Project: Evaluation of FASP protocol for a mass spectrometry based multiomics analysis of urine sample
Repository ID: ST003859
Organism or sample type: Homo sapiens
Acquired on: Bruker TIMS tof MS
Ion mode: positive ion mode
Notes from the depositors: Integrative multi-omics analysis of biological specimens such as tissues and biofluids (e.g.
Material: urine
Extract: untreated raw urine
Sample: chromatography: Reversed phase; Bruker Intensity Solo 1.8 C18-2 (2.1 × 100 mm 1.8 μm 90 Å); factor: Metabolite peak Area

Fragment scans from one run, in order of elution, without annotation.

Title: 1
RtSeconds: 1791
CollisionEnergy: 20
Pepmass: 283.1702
m/z	Intensität [%]
43.0537	52.6
44.4204	15.8
45.0321	82.5
51.0964	15.8
54.3068	15.8
55.0526	61.4
58.2826	15.8
61.3468	15.8
71.0837	77.2
76.8790	15.8
82.3147	15.8
89.0579	82.5
135.9452	57.9
138.9655	100.0

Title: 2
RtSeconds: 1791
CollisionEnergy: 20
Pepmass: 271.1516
m/z	Intensität [%]
45.0312	43.6
69.0699	52.7
79.9745	16.4
97.0186	16.4
133.9003	100.0
169.9249	43.6
178.8873	16.4
187.8339	16.4
255.2495	50.9

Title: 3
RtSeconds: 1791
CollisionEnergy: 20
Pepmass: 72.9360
m/z	Intensität [%]
50.3352	100.0
66.6839	100.0

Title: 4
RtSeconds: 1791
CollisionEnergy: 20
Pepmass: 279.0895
m/z	Intensität [%]
53.0380	81.6
55.9335	100.0
114.9819	49.4
115.8975	12.6
117.9315	50.6
144.9565	66.7
158.9686	73.6
160.9846	37.9
162.1408	10.3
176.9813	52.9
178.9587	10.3
247.8566	10.3
251.7367	10.3

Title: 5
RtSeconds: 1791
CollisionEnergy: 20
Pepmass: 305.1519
m/z	Intensität [%]
73.0261	41.6
150.0969	11.7
158.8495	11.7
161.0923	49.3
202.9063	58.4
236.2230	11.7
274.9931	11.7
279.7625	11.7
288.8922	37.7
305.1506	100.0

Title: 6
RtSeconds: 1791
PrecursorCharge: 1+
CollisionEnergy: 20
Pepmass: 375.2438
m/z	Intensität [%]
131.9420	11.8
160.9064	11.8
163.0226	11.8
174.0352	11.8
246.8134	11.8
250.9518	11.8
251.1186	11.8
254.8562	52.6
266.3055	11.8
283.2584	44.7
306.2066	11.8
315.1597	54.0
344.0124	11.8
375.2477	100.0

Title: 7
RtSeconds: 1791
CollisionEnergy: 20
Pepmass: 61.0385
m/z	Intensität [%]
41.2486	100.0
45.0058	100.0

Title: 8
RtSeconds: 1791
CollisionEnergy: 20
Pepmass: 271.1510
m/z	Intensität [%]
45.0319	100.0
72.9334	71.7
119.0335	17.0
137.0492	17.0
152.9294	56.6
165.0894	69.8
184.9693	71.7
190.0678	17.0
201.9216	56.6
227.7584	17.0
252.1608	17.0
254.2490	58.5
268.7734	17.0

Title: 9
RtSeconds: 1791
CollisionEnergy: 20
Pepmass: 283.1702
m/z	Intensität [%]
41.0367	27.9
43.0559	26.3
45.0322	100.0
46.0666	13.4
48.1821	3.6
57.0344	23.1
57.0688	21.9
63.3285	3.6
72.0429	14.2
106.9403	14.2
133.0870	18.2
139.1101	16.2
180.9340	20.6
202.9618	14.2

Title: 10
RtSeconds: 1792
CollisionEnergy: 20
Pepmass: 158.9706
m/z	Intensität [%]
49.3963	9.5
55.3144	9.5
55.9324	27.4
56.9412	100.0
56.9643	15.8
71.4189	9.5
112.6465	9.5
117.2875	9.5
122.6027	9.5
127.3483	9.5
154.2635	9.5

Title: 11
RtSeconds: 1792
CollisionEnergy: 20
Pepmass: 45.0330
m/z	Intensität [%]
44.9964	100.0

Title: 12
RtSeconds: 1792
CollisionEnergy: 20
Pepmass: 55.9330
m/z	Intensität [%]
42.8054	21.4
49.1381	21.4
51.1233	21.4
55.9336	100.0

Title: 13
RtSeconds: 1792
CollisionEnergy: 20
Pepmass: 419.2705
m/z	Intensität [%]
68.8888	39.1
79.8859	39.1
98.9165	39.1
164.8943	39.1
272.8289	39.1
281.2101	100.0
312.2923	95.7
338.3831	39.1
374.6877	39.1
397.1164	39.1

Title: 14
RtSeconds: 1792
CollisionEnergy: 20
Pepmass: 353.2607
m/z	Intensität [%]
45.0329	100.0
49.0610	8.2
106.0597	8.2
113.9313	8.2
118.0308	9.1
121.0414	8.2
129.8883	8.2
194.0976	8.2
221.0718	8.2
244.0237	8.2
276.9018	30.0
279.9518	8.2
319.8933	8.2
351.7043	8.2

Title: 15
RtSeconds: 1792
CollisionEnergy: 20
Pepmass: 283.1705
m/z	Intensität [%]
41.0384	52.5
43.0528	17.9
43.0577	27.1
45.0328	100.0
62.3939	4.6
62.4784	4.6
68.3654	4.6
92.5356	4.6
119.0335	4.6
132.5530	4.6
134.0231	23.5
141.1420	4.6
247.2459	12.2
265.2476	19.4

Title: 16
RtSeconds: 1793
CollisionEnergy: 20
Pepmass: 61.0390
m/z	Intensität [%]
41.8707	100.0

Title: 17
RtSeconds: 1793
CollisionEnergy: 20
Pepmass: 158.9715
m/z	Intensität [%]
49.9668	15.3
56.9404	100.0
59.3893	15.3
67.2756	15.3
71.4415	15.3
94.4168	15.3
110.6272	15.3
153.0614	15.3

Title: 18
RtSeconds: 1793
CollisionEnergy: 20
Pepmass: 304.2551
m/z	Intensität [%]
41.3698	24.3
42.6370	24.3
84.3030	24.3
104.2161	24.3
110.4685	24.3
122.3487	24.3
145.0130	100.0
147.3178	24.3
147.9480	24.3
155.2979	24.3
175.6729	24.3

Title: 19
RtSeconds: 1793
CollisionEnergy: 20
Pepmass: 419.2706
m/z	Intensität [%]
100.8517	23.7
191.1267	23.7
213.7787	23.7
215.8681	23.7
243.8299	68.4
267.8652	100.0
307.2195	23.7
321.8162	23.7
325.7778	50.0
358.9391	23.7
371.7697	23.7
379.1427	23.7
411.0139	23.7
419.2735	100.0

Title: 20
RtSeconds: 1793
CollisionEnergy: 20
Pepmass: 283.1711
m/z	Intensität [%]
40.6331	9.0
45.0327	42.0
51.5919	9.0
53.7822	9.0
55.0543	46.0
58.0704	42.0
69.0692	100.0
73.9511	39.0
84.9591	43.0
85.1026	38.0
108.9897	37.0
132.9007	25.0
159.5098	10.0
183.0483	30.0

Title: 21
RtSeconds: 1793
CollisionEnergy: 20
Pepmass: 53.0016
m/z	Intensität [%]
52.7019	15.5
53.0010	100.0

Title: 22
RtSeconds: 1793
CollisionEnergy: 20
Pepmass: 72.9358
m/z	Intensität [%]
47.6946	14.5
54.6060	14.5
55.9338	100.0
72.9357	90.3

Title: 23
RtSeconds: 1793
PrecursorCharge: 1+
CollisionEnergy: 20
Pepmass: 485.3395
m/z	Intensität [%]
45.0333	100.0
74.9006	10.5
133.0838	38.4
161.8968	10.5
165.0904	33.7
203.2017	10.5
212.9545	10.5
227.8580	10.5
291.2216	23.3
315.1739	24.4
359.2009	36.0
360.0119	10.5
434.2437	10.5
454.6803	11.6

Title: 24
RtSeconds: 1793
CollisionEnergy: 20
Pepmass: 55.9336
m/z	Intensität [%]
42.8898	17.7
45.7416	17.7
53.0505	17.7
55.9355	100.0

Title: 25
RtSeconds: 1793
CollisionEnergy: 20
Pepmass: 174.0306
m/z	Intensität [%]
60.1451	100.0
80.8469	100.0
87.4592	100.0
88.5281	100.0
90.1368	100.0
90.6224	100.0
101.9596	100.0
113.2178	100.0
134.1938	100.0
140.9796	100.0
141.6242	100.0
163.2274	100.0

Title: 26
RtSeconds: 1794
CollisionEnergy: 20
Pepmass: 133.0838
m/z	Intensität [%]
50.9426	100.0
61.0603	100.0
64.9308	100.0
78.1118	100.0

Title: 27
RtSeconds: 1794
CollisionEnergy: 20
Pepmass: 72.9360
m/z	Intensität [%]
43.7318	20.0
45.5738	20.0
47.6490	20.0
49.8846	20.0
50.2282	20.0
55.9333	100.0
71.0740	20.0

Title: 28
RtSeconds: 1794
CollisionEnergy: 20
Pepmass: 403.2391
m/z	Intensität [%]
42.9969	9.5
61.0381	31.6
149.1549	9.5
169.1844	9.5
182.8059	9.5
259.8812	9.5
270.7612	9.5
302.3054	9.5
307.9829	48.4
321.2384	9.5
327.9779	9.5
348.7863	9.5
403.2341	100.0

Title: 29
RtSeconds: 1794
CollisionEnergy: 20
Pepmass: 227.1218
m/z	Intensität [%]
44.0139	100.0
46.0655	65.9
156.0564	90.9
179.2027	20.5

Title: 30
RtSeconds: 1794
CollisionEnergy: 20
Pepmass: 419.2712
m/z	Intensität [%]
46.9949	7.7
83.0204	32.5
91.9107	7.7
199.1933	7.7
199.9682	7.7
299.9466	34.2
301.7838	27.3
311.2825	11.1
311.3574	8.5
324.7268	7.7
359.2106	29.9
372.9967	12.8
375.9818	7.7
419.2701	100.0

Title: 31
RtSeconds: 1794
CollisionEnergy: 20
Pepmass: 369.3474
m/z	Intensität [%]
45.0362	76.3
105.0668	100.0
106.1083	15.3
115.8485	15.3
122.0011	54.2
124.9668	59.3
139.0732	15.3
149.1304	61.0
158.0047	15.3
214.0982	15.3
227.1251	81.3
250.8621	91.5
311.1599	39.0
369.3454	42.4

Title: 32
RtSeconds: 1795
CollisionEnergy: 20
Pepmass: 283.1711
m/z	Intensität [%]
41.0377	37.9
44.0973	8.7
45.0324	45.6
50.4770	8.7
57.0699	100.0
67.5182	8.7
69.2232	8.7
71.1323	8.7
71.5891	8.7
80.1587	8.7
99.3923	8.7
105.4133	8.7
115.1525	8.7
157.7796	8.7

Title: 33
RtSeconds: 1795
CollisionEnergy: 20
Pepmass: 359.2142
m/z	Intensität [%]
72.9680	32.2
159.1012	32.2
175.2149	32.2
195.9700	32.2
237.0100	57.1
298.3016	32.2
305.9155	100.0
329.7051	32.2
334.7528	32.2
356.2226	32.2
359.2190	64.3

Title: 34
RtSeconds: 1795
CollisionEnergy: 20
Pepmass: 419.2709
m/z	Intensität [%]
72.0793	40.3
84.0463	12.5
150.8583	30.6
255.2551	12.5
285.8793	52.8
302.9641	27.8
387.1662	12.5
419.2693	100.0

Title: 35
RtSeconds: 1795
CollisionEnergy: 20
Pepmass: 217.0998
m/z	Intensität [%]
56.9421	54.9
68.9841	17.7
114.9818	100.0
151.0149	17.7
155.8468	17.7
213.0508	17.7

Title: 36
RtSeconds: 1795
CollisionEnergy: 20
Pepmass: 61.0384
m/z	Intensität [%]
43.4184	100.0
56.8493	100.0

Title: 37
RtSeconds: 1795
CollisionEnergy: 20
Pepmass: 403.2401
m/z	Intensität [%]
99.9320	19.6
144.1605	19.6
169.2171	19.6
227.0853	19.6
228.9174	19.6
252.2357	19.6
274.7690	19.6
292.8944	19.6
303.0464	19.6
325.2480	69.6
345.2346	100.0
347.9180	19.6

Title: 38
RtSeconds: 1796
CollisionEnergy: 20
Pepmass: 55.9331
m/z	Intensität [%]
55.9325	100.0

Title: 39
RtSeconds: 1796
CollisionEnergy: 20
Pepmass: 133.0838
m/z	Intensität [%]
41.9399	100.0
44.6869	100.0
48.3929	100.0
82.5288	100.0
94.8358	100.0
107.5965	100.0
114.8997	100.0
125.1057	100.0

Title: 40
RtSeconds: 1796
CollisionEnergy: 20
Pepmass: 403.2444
m/z	Intensität [%]
46.0634	100.0
163.8786	25.0
174.9362	25.0
284.1010	25.0
289.1140	25.0
309.8091	25.0
311.1661	25.0
343.8200	25.0
346.0677	25.0
347.7304	25.0
367.3220	97.2
403.2431	75.0

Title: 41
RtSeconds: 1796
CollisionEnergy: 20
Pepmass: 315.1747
m/z	Intensität [%]
58.9541	21.9
89.0019	21.9
104.9877	21.9
125.1321	21.9
136.1674	21.9
204.1348	21.9
256.2630	100.0
288.2168	21.9

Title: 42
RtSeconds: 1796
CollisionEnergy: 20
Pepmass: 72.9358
m/z	Intensität [%]
45.2138	12.0
55.9340	100.0

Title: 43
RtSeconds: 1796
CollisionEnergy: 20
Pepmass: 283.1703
m/z	Intensität [%]
41.0378	37.8
43.0524	53.2
45.0326	100.0
47.7380	8.1
48.4355	8.1
51.3911	8.1
58.0630	18.9
71.0849	45.0
73.2637	8.1
120.9597	52.2
164.1481	42.3
171.0274	25.2
177.0374	43.2
265.2497	36.0

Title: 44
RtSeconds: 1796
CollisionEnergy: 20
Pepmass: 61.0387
m/z	Intensität [%]
41.2688	100.0
44.7626	100.0
45.0660	100.0
59.0024	100.0

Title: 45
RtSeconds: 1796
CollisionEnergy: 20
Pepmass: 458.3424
m/z	Intensität [%]
70.9389	22.5
125.1479	22.5
189.8437	32.5
232.0025	22.5
274.9987	82.5
299.7829	22.5
339.3118	22.5
355.1872	72.5
360.2379	100.0

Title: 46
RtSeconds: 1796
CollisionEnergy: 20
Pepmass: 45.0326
m/z	Intensität [%]
40.8157	100.0

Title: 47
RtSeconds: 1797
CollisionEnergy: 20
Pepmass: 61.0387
m/z	Intensität [%]
44.9921	100.0

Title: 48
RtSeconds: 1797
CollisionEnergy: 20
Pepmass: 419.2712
m/z	Intensität [%]
41.0651	8.4
54.9690	8.4
87.0525	8.4
217.1864	8.4
221.9701	8.4
226.2098	8.4
293.0451	8.4
313.0793	8.4
332.8777	21.5
336.4078	32.7
373.2530	8.4
400.1030	24.3
403.1685	8.4
419.2697	100.0

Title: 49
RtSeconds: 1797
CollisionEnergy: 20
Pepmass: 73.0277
m/z	Intensität [%]
44.7290	100.0
61.3308	100.0
61.4244	100.0

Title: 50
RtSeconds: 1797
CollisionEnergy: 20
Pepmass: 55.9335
m/z	Intensität [%]
43.1537	25.0
44.6512	25.0
53.9371	100.0

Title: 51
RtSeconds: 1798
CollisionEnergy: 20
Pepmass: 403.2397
m/z	Intensität [%]
68.8888	22.5
113.0240	100.0
122.9057	22.5
136.0461	90.0
194.0123	22.5
212.0426	22.5
227.7821	22.5
230.2129	22.5
234.8722	22.5
242.2763	22.5
250.7800	22.5
279.2632	22.5
291.1860	77.5
305.8551	87.5

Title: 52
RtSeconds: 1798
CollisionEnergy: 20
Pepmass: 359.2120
m/z	Intensität [%]
59.9235	16.7
66.8868	16.7
67.0231	16.7
85.9766	16.7
88.9901	16.7
108.9047	16.7
266.1772	16.7
274.0713	16.7
279.9728	16.7
298.3423	16.7
310.2740	16.7
341.2975	37.0
359.2142	100.0

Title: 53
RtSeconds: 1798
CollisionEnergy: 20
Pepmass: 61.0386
m/z	Intensität [%]
41.1013	100.0

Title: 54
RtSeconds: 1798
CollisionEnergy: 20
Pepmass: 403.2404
m/z	Intensität [%]
47.9729	15.8
91.1288	15.8
114.0035	15.8
119.8684	15.8
129.9421	15.8
188.9016	77.2
212.8490	15.8
233.8279	15.8
270.1879	100.0
298.3586	15.8
367.2227	15.8
383.0270	15.8
386.2575	15.8

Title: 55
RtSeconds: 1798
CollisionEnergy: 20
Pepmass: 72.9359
m/z	Intensität [%]
40.6331	25.7
41.5317	25.7
66.6018	25.7
72.9370	100.0

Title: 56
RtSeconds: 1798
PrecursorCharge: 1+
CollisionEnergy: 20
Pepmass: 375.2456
m/z	Intensität [%]
76.8721	4.0
95.0042	4.0
163.8102	4.0
177.1865	4.0
200.8471	4.0
238.2953	4.0
245.1397	4.0
270.0582	4.0
294.1277	4.0
301.3115	4.0
303.1230	4.0
314.1621	11.1
334.7643	4.0
375.2453	100.0

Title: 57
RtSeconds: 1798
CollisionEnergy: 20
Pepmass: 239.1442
m/z	Intensität [%]
45.0326	100.0
110.9845	5.5
142.0397	5.5
201.0788	5.5

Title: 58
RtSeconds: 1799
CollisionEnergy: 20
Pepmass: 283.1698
m/z	Intensität [%]
45.0324	100.0
55.0178	12.6
59.2175	3.1
60.9192	3.1
69.0847	22.7
69.2781	3.1
70.0627	3.1
70.2535	3.1
93.3113	3.1
103.1279	3.1
123.0730	3.1
124.9633	3.1
134.0862	15.0
196.3596	3.5

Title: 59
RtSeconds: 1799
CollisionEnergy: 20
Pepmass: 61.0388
m/z	Intensität [%]
44.9818	100.0

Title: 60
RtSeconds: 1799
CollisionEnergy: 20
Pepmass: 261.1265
m/z	Intensität [%]
40.0611	39.1
56.9412	100.0
171.2041	39.1
188.9773	39.1
201.0387	39.1
214.0568	39.1
221.8015	39.1
252.1358	39.1
